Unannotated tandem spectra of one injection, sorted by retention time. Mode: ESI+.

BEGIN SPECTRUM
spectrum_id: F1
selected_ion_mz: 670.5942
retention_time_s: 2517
'158.961': 500
'226.950': 1000
'265.252': 314
'265.965': 429
'291.236': 357
'294.936': 443
'372.180': 343
'430.919': 400
'569.432': 414
'603.539': 400
END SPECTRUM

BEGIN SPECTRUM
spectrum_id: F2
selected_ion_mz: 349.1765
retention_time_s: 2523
'136.051': 1000
'305.158': 619
'306.160': 1000
'331.188': 1000
END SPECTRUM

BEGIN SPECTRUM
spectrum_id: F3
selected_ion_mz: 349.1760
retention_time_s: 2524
'175.064': 724
'180.058': 655
'347.173': 1000
END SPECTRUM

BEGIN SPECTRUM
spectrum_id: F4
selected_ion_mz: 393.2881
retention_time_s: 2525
'141.116': 875
'149.025': 667
'185.158': 792
'207.118': 792
'223.133': 1000
'281.182': 792
'323.156': 917
'391.179': 792
'391.248': 583
END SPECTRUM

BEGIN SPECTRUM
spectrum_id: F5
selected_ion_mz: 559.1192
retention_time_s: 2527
'150.977': 1000
'160.124': 913
'168.053': 913
'179.104': 913
'283.058': 870
'326.309': 957
'338.076': 870
'362.111': 913
'377.678': 870
'455.428': 1000
END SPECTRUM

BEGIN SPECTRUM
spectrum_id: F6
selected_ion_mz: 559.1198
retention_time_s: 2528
'141.114': 572
'225.058': 643
'267.001': 548
'287.195': 572
'291.213': 548
'299.075': 619
'356.069': 595
'357.072': 1000
'358.064': 738
'493.797': 572
END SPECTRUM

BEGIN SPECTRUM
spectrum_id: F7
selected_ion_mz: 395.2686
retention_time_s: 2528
'138.090': 80
'184.075': 83
'207.133': 67
'211.132': 131
'264.265': 110
'325.236': 67
'329.251': 64
'379.315': 49
'393.213': 1000
END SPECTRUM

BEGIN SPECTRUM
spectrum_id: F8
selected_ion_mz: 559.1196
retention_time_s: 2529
'223.066': 1000
'225.067': 572
'289.011': 490
'301.061': 572
'357.073': 939
'375.091': 653
'380.218': 510
'503.441': 510
'547.322': 572
'557.446': 551
END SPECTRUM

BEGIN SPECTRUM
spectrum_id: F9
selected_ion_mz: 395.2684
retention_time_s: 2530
'153.127': 60
'211.134': 162
'244.086': 60
'267.125': 55
'281.162': 41
'322.285': 60
'392.386': 47
'393.210': 1000
'393.271': 60
'393.298': 85
END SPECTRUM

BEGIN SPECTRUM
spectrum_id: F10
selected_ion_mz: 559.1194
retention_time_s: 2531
'223.067': 911
'225.040': 683
'225.061': 1000
'269.004': 506
'299.067': 468
'359.068': 747
END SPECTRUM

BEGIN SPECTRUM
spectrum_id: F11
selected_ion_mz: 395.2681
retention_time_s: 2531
'135.007': 54
'179.070': 54
'183.048': 57
'191.029': 60
'211.132': 80
'243.124': 54
'291.186': 63
'298.355': 54
'379.303': 46
'393.208': 1000
END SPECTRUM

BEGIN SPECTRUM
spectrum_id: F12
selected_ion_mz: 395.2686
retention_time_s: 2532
'158.970': 47
'191.194': 61
'211.125': 56
'212.142': 59
'264.269': 53
'281.169': 95
'393.125': 59
'393.211': 1000
'393.305': 64
END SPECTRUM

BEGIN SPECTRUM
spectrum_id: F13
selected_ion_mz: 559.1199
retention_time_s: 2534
'225.060': 711
'357.068': 632
'358.068': 1000
END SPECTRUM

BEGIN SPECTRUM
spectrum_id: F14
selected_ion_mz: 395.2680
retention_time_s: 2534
'211.129': 141
'379.313': 58
'393.209': 1000
'393.258': 77
'393.288': 61
END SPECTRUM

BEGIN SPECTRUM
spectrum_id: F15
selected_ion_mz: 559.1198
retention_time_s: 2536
'223.067': 517
'225.052': 483
'227.045': 672
'287.008': 603
'288.200': 707
'299.069': 448
'355.071': 483
'356.071': 1000
'357.076': 569
'374.086': 466
END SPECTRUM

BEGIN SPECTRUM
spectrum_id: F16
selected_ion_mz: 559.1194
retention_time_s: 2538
'208.030': 683
'223.068': 634
'226.038': 585
'299.066': 683
'353.263': 976
'355.069': 659
'357.071': 780
'358.063': 683
'373.110': 1000
'557.423': 707
END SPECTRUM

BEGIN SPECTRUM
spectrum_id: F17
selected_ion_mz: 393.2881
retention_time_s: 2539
'107.084': 408
'119.089': 388
'120.986': 388
'149.021': 735
'153.051': 388
'236.241': 694
'281.172': 368
'331.180': 408
'393.290': 1000
END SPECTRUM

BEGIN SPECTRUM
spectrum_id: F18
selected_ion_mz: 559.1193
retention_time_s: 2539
'131.122': 442
'223.068': 923
'225.043': 711
'268.989': 481
'289.072': 404
'301.062': 673
'302.069': 442
'357.067': 1000
'467.083': 404
'527.210': 423
END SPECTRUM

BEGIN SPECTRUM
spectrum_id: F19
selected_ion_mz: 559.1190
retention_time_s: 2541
'149.026': 923
'158.964': 731
'223.059': 923
'288.208': 769
'300.195': 808
'301.054': 846
'357.146': 1000
'368.287': 769
'544.252': 923
'557.382': 808
END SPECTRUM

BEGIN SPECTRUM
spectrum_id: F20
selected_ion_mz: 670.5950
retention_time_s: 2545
'129.985': 213
'158.965': 553
'173.078': 245
'226.952': 1000
'228.951': 213
'265.960': 351
'291.237': 223
'351.419': 393
'362.925': 564
'534.310': 213
END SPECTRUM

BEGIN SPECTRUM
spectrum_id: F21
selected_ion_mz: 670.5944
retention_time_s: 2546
'137.011': 212
'153.007': 202
'158.962': 375
'195.146': 212
'226.952': 1000
'264.269': 231
'265.966': 452
'294.939': 433
'362.927': 317
'603.498': 221
END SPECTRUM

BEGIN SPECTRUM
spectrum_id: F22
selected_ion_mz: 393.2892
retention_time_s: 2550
'142.934': 1000
'171.062': 863
'391.194': 727
END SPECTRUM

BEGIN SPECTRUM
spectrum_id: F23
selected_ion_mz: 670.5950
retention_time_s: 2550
'145.101': 373
'158.966': 597
'186.076': 358
'205.115': 373
'226.953': 910
'244.922': 358
'265.963': 1000
'296.938': 388
'430.908': 418
'498.921': 418
END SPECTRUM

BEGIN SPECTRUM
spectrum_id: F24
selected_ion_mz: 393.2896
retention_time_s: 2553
'149.028': 426
'150.028': 426
'167.026': 489
'251.048': 319
'282.177': 489
'345.203': 553
'391.188': 1000
'391.246': 404
END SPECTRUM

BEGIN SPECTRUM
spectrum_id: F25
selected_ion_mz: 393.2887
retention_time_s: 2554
'154.073': 800
'176.038': 1000
'183.027': 840
'282.176': 760
'307.131': 760
END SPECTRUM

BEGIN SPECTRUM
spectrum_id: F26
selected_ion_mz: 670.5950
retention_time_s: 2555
'153.006': 202
'158.971': 394
'226.953': 1000
'265.967': 422
'294.938': 266
'335.260': 193
'362.925': 239
'430.919': 248
'487.318': 229
'511.395': 294
END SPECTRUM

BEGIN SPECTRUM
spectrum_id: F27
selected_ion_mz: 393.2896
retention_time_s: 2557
'93.073': 1000
'149.026': 727
'281.174': 909
'319.201': 864
'391.200': 591
END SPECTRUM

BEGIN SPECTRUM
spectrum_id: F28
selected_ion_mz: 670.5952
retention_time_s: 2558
'153.007': 215
'160.941': 237
'226.952': 1000
'264.256': 226
'265.961': 398
'277.106': 258
'294.941': 344
'325.204': 237
'329.034': 247
'362.929': 473
END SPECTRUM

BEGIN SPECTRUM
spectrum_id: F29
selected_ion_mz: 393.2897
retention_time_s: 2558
'120.971': 1000
'391.199': 619
END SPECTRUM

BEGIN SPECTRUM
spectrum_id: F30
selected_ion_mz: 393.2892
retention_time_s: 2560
'149.021': 1000
'171.064': 472
'259.193': 434
'264.267': 302
'281.172': 396
'391.191': 264
END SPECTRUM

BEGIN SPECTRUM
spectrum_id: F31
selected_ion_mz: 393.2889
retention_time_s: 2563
'260.112': 920
'321.221': 1000
'325.207': 800
'345.299': 800
'391.181': 640
END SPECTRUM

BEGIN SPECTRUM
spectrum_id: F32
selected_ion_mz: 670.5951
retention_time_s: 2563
'90.978': 247
'109.029': 272
'197.964': 259
'226.950': 1000
'237.103': 321
'325.207': 259
'420.154': 272
'430.919': 531
'601.618': 296
'668.643': 284
END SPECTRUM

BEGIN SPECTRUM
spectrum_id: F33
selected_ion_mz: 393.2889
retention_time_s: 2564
'110.107': 482
'143.081': 371
'149.026': 371
'264.265': 315
'281.182': 259
'325.211': 296
'327.183': 371
'391.193': 1000
END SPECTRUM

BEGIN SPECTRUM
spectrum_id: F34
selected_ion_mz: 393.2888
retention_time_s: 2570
'120.989': 373
'149.023': 1000
'184.072': 373
'188.059': 392
'223.157': 432
'261.133': 373
'281.175': 333
'391.204': 294
END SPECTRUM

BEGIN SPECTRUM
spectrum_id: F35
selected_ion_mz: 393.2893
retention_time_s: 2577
'149.024': 714
'261.127': 679
'281.171': 1000
'327.216': 679
'367.158': 679
'378.313': 714
'391.209': 643
'393.288': 464
END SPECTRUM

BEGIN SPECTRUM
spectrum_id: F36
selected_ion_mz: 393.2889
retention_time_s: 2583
'90.973': 666
'121.025': 700
'122.925': 767
'132.089': 1000
'149.024': 799
'351.225': 767
'391.201': 666
'393.293': 666
END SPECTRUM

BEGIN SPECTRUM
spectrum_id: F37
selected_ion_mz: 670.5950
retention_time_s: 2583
'137.006': 195
'158.964': 708
'208.009': 204
'226.952': 1000
'227.959': 204
'391.314': 283
'393.297': 204
'399.164': 257
'498.902': 204
'511.361': 230
END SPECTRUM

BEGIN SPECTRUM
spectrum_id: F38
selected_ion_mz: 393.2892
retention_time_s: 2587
'96.082': 800
'138.128': 1000
'149.026': 760
'184.072': 720
'389.196': 880
END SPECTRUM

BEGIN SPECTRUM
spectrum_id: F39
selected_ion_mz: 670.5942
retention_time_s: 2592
'129.988': 189
'158.964': 315
'226.953': 1000
'264.269': 207
'265.967': 378
'294.936': 207
'430.909': 567
'512.374': 288
'605.419': 216
'668.633': 207
END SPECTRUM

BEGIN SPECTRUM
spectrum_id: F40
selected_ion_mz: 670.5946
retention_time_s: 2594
'179.107': 214
'226.950': 1000
'265.962': 375
'294.938': 420
'333.945': 196
'393.302': 250
'408.940': 205
'600.414': 196
'603.532': 277
'667.531': 214
END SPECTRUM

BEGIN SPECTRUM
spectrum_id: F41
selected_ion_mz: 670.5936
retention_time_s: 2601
'158.961': 309
'171.012': 218
'177.127': 209
'226.952': 1000
'265.960': 364
'283.261': 373
'294.944': 245
'331.176': 218
'391.317': 218
'430.909': 473
END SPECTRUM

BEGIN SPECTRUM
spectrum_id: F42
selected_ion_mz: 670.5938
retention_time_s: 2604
'123.937': 449
'158.965': 877
'198.239': 490
'226.952': 898
'227.954': 776
'261.037': 510
'265.961': 735
'270.970': 429
'362.928': 1000
'387.139': 449
END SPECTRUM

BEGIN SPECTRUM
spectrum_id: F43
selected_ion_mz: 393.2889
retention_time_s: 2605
'107.971': 1000
'149.023': 909
'173.115': 909
'391.313': 909
END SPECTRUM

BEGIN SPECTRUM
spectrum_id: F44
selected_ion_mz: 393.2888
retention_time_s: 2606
'149.029': 857
'150.033': 786
'221.118': 714
'281.170': 1000
'391.196': 750
END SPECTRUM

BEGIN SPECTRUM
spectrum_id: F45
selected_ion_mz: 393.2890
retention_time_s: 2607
'149.023': 667
'169.049': 392
'219.132': 373
'281.175': 1000
'290.205': 471
'391.198': 451
END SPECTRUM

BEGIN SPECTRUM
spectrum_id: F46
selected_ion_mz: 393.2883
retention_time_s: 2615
'181.138': 826
'208.101': 826
'227.950': 913
'265.272': 870
'281.171': 739
'379.307': 1000
END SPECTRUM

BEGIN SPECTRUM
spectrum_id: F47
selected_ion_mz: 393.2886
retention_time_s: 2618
'124.997': 404
'125.946': 532
'149.025': 404
'264.285': 511
'391.203': 298
'393.292': 1000
END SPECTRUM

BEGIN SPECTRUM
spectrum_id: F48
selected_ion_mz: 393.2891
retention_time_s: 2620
'124.999': 637
'189.047': 637
'277.145': 576
'281.172': 1000
'303.148': 728
'391.195': 606
END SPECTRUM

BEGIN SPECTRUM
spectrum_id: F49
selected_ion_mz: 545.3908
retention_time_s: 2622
'135.005': 732
'135.118': 339
'193.050': 339
'275.119': 357
'277.147': 393
'293.145': 732
'294.145': 411
'365.277': 411
'481.261': 1000
'543.399': 625
END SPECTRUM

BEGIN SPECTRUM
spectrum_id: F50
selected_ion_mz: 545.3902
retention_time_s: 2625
'135.007': 460
'146.101': 480
'202.987': 540
'209.050': 1000
'227.017': 440
'269.189': 440
'462.333': 480
'475.335': 480
'481.256': 920
'508.320': 480
END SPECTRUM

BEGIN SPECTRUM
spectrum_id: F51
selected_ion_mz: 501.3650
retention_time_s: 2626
'90.976': 132
'121.012': 86
'158.964': 1000
'159.963': 100
'226.950': 478
'270.159': 86
'437.237': 139
'458.331': 89
'499.318': 114
'499.359': 189
END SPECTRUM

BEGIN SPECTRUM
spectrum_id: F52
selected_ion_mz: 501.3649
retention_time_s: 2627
'90.977': 91
'122.009': 53
'145.052': 63
'158.964': 1000
'159.967': 99
'194.998': 53
'221.203': 53
'226.953': 553
'294.940': 66
'437.235': 66
END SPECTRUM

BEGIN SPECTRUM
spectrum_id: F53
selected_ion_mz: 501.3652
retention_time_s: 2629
'138.012': 76
'158.965': 1000
'159.968': 80
'160.967': 70
'171.017': 70
'226.950': 672
'227.952': 105
'299.200': 73
'457.342': 96
'499.365': 277
END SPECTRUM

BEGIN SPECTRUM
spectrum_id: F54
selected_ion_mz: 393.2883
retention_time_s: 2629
'124.999': 697
'149.024': 575
'281.168': 636
'282.196': 757
'391.196': 1000
END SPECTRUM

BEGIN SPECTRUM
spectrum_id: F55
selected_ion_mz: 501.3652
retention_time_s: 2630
'90.977': 115
'121.017': 94
'158.964': 1000
'159.968': 128
'160.968': 148
'171.015': 118
'226.950': 758
'227.963': 74
'294.943': 145
'437.240': 98
END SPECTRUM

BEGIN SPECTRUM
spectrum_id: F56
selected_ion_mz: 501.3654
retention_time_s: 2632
'90.977': 117
'121.014': 104
'158.964': 1000
'161.021': 123
'177.098': 63
'226.952': 574
'245.965': 69
'294.937': 117
'437.231': 142
'453.321': 73
END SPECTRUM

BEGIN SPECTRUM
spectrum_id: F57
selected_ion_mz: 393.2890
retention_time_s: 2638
'120.993': 1000
'125.002': 913
'135.118': 1000
'149.026': 826
'158.972': 826
'184.075': 870
'281.169': 956
'391.201': 609
END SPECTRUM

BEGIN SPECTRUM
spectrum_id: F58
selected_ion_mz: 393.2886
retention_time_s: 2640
'139.038': 600
'149.026': 1000
'184.075': 575
'391.190': 750
END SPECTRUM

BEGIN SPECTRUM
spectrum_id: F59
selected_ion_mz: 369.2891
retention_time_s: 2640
'328.328': 1000
'349.167': 950
END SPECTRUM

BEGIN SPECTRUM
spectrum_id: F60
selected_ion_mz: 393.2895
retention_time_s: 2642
'149.027': 465
'158.964': 1000
'184.077': 349
'236.115': 558
'326.277': 488
'335.176': 465
'370.158': 442
END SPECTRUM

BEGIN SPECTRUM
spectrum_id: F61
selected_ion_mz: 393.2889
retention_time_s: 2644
'149.025': 1000
'184.080': 265
'193.076': 241
'248.166': 229
'264.301': 277
'281.178': 205
'325.273': 241
'327.277': 241
'391.195': 723
END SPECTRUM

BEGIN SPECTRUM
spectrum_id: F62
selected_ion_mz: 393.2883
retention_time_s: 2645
'136.009': 388
'149.031': 1000
'178.990': 551
'256.017': 388
'281.171': 449
'305.193': 388
'321.157': 388
'326.287': 510
'391.197': 286
'393.294': 306
END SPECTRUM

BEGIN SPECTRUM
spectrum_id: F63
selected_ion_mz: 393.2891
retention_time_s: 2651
'142.936': 500
'149.023': 595
'152.916': 453
'158.963': 429
'211.124': 524
'257.110': 524
'349.193': 500
'391.194': 1000
END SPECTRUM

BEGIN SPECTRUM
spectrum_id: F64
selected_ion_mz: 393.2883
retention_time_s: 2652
'150.028': 826
'169.047': 1000
'281.172': 739
'391.183': 652
END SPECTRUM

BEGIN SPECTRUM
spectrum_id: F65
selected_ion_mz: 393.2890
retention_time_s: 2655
'149.026': 268
'265.282': 268
'323.170': 268
'391.187': 211
'393.293': 1000
END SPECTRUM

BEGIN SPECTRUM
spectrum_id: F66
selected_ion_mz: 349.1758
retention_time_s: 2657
'258.205': 1000
'347.192': 810
END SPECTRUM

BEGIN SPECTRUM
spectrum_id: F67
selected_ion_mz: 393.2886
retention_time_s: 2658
'149.026': 1000
'162.101': 679
'164.076': 750
'184.073': 607
'257.100': 714
'391.247': 964
END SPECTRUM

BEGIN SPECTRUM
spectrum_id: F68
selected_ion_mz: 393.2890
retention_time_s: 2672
'74.892': 955
'227.058': 682
'291.128': 1000
'391.189': 864
END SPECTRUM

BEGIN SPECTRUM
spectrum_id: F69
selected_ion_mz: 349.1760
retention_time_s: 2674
'197.040': 1000
'347.162': 800
END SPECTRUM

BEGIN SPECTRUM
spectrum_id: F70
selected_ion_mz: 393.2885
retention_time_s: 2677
'150.030': 571
'171.134': 476
'174.987': 500
'256.074': 452
'281.178': 810
'326.143': 619
'391.202': 1000
END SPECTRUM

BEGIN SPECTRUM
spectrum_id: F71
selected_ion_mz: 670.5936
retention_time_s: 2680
'115.086': 600
'121.016': 1000
'265.107': 600
'290.083': 572
'301.214': 771
'311.303': 543
'315.227': 543
'393.292': 543
'394.332': 657
'586.574': 572
END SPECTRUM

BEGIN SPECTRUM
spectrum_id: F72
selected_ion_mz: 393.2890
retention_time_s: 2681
'124.995': 413
'149.020': 1000
'153.021': 413
'158.972': 500
'175.006': 413
'264.272': 435
'281.181': 543
'391.197': 304
END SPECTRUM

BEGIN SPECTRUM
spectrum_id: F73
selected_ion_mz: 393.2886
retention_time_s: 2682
'92.059': 579
'149.028': 526
'163.153': 658
'198.995': 579
'281.175': 395
'336.291': 658
'391.193': 816
'393.293': 1000
END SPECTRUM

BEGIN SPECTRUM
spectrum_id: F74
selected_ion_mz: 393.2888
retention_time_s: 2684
'393.210': 1000
'393.297': 90
END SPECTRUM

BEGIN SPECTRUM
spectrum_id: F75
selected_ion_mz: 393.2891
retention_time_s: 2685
'174.999': 362
'281.168': 404
'346.105': 404
'349.175': 489
'375.164': 404
'391.258': 447
'393.295': 1000
END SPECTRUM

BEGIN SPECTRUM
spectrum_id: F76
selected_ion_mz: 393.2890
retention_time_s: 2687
'149.023': 755
'151.077': 470
'184.075': 449
'281.172': 327
'309.152': 429
'331.179': 388
'391.185': 1000
END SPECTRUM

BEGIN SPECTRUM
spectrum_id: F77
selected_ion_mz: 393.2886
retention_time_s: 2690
'124.999': 792
'190.908': 917
'210.088': 1000
'214.134': 1000
'281.170': 875
'349.186': 625
'363.277': 875
END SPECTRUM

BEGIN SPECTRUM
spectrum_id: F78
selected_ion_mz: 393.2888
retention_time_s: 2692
'149.019': 833
'269.898': 791
'281.170': 1000
'323.106': 875
'324.201': 791
'391.195': 791
END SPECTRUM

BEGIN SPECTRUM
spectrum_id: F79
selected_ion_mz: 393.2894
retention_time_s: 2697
'120.988': 487
'123.939': 538
'149.027': 923
'304.198': 564
'327.239': 743
'391.194': 1000
'393.291': 333
END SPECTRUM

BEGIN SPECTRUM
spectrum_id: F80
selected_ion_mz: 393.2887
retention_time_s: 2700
'102.056': 628
'116.969': 442
'146.987': 489
'158.964': 465
'184.075': 652
'191.068': 465
'252.040': 489
'281.171': 442
'293.167': 442
'327.234': 1000
END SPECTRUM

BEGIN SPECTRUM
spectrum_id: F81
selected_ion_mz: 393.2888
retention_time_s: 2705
'238.243': 511
'276.199': 467
'317.193': 467
'327.231': 1000
'328.221': 333
'391.197': 378
END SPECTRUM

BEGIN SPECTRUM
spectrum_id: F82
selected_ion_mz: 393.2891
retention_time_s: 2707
'120.973': 728
'149.023': 1000
'184.077': 637
'219.047': 576
'327.229': 546
'391.207': 485
END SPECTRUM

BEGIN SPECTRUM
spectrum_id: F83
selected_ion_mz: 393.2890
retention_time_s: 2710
'149.023': 792
'184.074': 958
'264.265': 1000
'283.169': 917
'294.189': 834
'351.207': 625
END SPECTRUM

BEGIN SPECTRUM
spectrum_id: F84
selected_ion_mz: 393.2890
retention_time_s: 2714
'149.024': 407
'233.233': 407
'253.231': 463
'281.171': 444
'390.770': 352
'391.195': 629
'393.295': 1000
END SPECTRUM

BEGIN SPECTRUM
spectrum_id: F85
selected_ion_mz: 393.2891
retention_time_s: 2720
'184.075': 1000
'393.294': 783
END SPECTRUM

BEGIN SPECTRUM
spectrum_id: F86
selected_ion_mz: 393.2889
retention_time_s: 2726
'149.020': 1000
'227.053': 584
'281.174': 695
'326.313': 611
'327.277': 889
'393.294': 444
END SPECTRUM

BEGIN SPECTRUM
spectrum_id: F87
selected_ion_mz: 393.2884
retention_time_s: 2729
'188.034': 379
'218.115': 362
'256.781': 397
'264.279': 362
'303.220': 345
'393.289': 1000
END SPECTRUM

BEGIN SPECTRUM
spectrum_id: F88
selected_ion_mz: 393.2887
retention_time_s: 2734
'184.074': 1000
'264.264': 959
'328.280': 875
'391.203': 625
END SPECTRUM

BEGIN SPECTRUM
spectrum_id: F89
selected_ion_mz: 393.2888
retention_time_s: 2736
'149.022': 739
'150.028': 1000
'158.976': 826
'184.072': 826
'281.173': 739
'293.078': 870
'295.189': 870
END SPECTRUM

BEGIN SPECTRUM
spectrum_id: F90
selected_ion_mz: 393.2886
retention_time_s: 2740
'120.992': 774
'149.026': 645
'261.130': 774
'281.177': 1000
'311.124': 645
'391.184': 903
'391.289': 613
END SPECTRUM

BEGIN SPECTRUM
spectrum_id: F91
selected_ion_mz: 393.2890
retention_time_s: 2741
'111.040': 863
'149.027': 955
'193.165': 1000
'217.117': 863
'282.183': 955
'319.161': 955
'391.187': 818
END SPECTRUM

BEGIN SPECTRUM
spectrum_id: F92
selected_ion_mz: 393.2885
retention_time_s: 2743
'122.933': 1000
'202.042': 741
'209.938': 889
'359.301': 704
'379.311': 741
END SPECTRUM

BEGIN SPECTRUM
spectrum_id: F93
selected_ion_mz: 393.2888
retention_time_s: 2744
'123.114': 826
'144.087': 1000
'335.292': 826
'346.175': 826
'347.197': 826
'391.186': 565
END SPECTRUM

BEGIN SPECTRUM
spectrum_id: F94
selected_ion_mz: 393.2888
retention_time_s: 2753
'149.029': 559
'243.121': 559
'281.177': 1000
END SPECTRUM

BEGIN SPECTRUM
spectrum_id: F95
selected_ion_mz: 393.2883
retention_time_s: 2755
'149.026': 590
'158.962': 487
'281.177': 1000
'317.239': 539
'391.213': 590
END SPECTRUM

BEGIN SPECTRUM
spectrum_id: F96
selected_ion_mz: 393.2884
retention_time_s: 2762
'149.022': 1000
'203.018': 302
'391.302': 349
END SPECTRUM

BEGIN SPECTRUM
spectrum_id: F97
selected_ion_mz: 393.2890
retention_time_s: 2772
'144.041': 559
'149.022': 1000
'184.078': 471
'391.196': 735
END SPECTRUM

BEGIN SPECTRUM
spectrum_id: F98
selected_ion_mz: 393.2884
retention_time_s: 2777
'167.031': 741
'184.073': 741
'282.176': 741
'303.103': 704
'327.172': 1000
'391.200': 704
END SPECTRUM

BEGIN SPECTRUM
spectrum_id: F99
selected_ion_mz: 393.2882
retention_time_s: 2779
'149.021': 1000
'184.072': 679
'281.170': 554
'391.193': 536
END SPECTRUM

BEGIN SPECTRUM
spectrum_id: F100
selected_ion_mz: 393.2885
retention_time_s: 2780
'151.033': 952
'167.994': 1000
'282.180': 905
END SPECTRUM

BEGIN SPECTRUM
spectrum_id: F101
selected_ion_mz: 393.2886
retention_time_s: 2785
'126.129': 556
'149.020': 1000
'222.121': 639
'243.123': 583
'281.173': 472
'327.254': 583
'335.172': 583
'391.197': 639
END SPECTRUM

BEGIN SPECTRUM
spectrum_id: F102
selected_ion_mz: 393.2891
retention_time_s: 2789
'149.020': 877
'158.963': 449
'281.173': 673
'297.277': 408
'349.193': 388
'389.922': 408
'391.177': 429
'393.289': 1000
END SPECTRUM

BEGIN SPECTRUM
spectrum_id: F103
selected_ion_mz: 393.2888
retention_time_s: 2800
'204.147': 760
'236.237': 840
'280.922': 1000
'281.168': 921
'391.192': 680
END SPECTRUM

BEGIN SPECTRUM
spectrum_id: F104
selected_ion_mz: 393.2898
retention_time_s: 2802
'123.033': 358
'149.026': 396
'177.090': 377
'200.093': 547
'214.226': 434
'388.721': 396
'391.197': 1000
END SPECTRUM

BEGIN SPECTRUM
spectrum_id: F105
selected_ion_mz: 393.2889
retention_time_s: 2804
'142.941': 826
'149.028': 783
'151.111': 870
'154.009': 956
'281.179': 913
'283.059': 1000
'391.192': 956
END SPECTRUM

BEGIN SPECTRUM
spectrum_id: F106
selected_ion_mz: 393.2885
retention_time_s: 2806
'116.051': 840
'226.945': 800
'337.094': 1000
'377.154': 760
'379.982': 880
'388.247': 760
'391.212': 800
END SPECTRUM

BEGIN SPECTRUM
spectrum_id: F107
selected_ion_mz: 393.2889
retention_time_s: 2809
'149.022': 375
'158.964': 417
'172.117': 479
'281.176': 292
'379.311': 333
'391.202': 1000
END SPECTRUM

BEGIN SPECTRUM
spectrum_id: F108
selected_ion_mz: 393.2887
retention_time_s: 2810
'137.085': 731
'289.180': 808
'293.103': 885
'311.135': 1000
'391.148': 769
'391.183': 692
END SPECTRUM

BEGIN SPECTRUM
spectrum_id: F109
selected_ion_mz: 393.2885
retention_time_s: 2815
'125.006': 556
'149.024': 584
'168.107': 722
'281.173': 1000
'307.152': 639
END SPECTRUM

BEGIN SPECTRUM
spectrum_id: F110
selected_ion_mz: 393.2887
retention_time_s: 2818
'149.028': 731
'281.172': 1000
END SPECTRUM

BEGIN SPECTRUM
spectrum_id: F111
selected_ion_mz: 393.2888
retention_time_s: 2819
'149.026': 407
'184.071': 278
'191.098': 370
'237.106': 352
'281.178': 352
'391.205': 593
'393.289': 1000
END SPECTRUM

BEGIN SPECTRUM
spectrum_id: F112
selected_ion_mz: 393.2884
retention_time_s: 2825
'149.018': 556
'184.077': 528
'281.168': 1000
'323.159': 528
'390.252': 639
'391.189': 639
END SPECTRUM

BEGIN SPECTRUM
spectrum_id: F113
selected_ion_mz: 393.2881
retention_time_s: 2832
'149.018': 1000
'158.961': 875
'171.108': 959
'391.202': 583
'391.293': 792
END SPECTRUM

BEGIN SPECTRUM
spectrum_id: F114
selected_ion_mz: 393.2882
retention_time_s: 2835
'146.979': 690
'149.023': 896
'281.174': 1000
'281.201': 1000
'391.193': 966
'391.315': 483
'393.290': 586
END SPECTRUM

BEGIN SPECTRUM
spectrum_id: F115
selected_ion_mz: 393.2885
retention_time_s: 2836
'90.976': 606
'149.023': 515
'190.897': 606
'281.173': 1000
'391.196': 909
END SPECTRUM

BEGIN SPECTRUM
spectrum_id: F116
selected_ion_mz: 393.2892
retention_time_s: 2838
'135.000': 576
'149.024': 1000
'256.259': 727
'264.285': 637
'391.193': 637
END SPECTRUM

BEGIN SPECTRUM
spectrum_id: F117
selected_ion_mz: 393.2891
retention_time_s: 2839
'123.044': 679
'135.116': 750
'149.020': 1000
'150.025': 893
'245.719': 714
'251.119': 679
'257.011': 750
'391.197': 607
END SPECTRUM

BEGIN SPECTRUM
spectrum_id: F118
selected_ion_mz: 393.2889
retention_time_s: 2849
'135.002': 488
'149.025': 1000
'169.047': 463
'184.074': 805
'281.177': 976
'301.081': 634
'391.206': 415
END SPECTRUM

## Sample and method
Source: Pseudomonas aeruginosa
Mass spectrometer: maXis
Preparation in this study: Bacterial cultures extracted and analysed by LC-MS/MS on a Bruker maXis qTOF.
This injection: genotype: wild type; strain: PAO1
Dataset: Paeruginosa PAO1 - PhzF2 metabolomics
MassIVE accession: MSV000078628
